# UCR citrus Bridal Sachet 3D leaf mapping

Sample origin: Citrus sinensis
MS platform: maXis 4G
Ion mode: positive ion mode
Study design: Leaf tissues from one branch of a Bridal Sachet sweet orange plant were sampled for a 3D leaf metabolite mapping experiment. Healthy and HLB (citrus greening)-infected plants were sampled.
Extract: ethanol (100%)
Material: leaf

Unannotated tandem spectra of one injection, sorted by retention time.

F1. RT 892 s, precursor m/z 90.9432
87.000 999
88.018 318
88.000 280
76.016 100
79.015 89
87.983 89

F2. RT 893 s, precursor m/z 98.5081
87.000 999
96.005 766
97.005 81
88.004 60
90.944 57
77.994 55
90.048 22

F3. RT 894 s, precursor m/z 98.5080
87.000 999
96.005 825
90.943 57
95.007 48
77.994 35
88.016 25
86.002 24

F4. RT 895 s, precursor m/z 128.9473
128.948 999
90.943 160
107.943 104
122.975 86
121.953 71

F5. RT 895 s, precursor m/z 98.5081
96.005 999
87.000 802
97.005 110
90.942 102
95.007 68
88.002 62
77.994 56
86.000 37

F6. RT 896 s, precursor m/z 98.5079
86.999 999
96.005 734
77.995 58
95.009 37
97.005 25

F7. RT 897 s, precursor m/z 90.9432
87.000 999
88.004 214
88.997 121
79.014 88
90.943 84

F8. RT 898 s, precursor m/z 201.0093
176.971 999
146.959 867
158.959 598
159.965 516
128.947 274
113.961 246
90.942 237
100.942 237
147.959 224
135.948 187
173.986 178
148.966 169
194.220 169
153.955 164
148.982 146
84.960 123
133.931 123
117.936 119
136.958 114
130.949 110
127.946 105
156.982 105

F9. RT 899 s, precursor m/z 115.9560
87.000 999
90.943 954
96.006 889
113.960 638
99.945 254
86.002 237
98.002 192
97.005 90
85.002 82
100.953 79
96.988 76
97.949 71
100.933 68
112.946 68
95.008 59
109.938 59
111.963 59
107.054 56
99.108 54
108.953 48
110.944 45
103.937 42
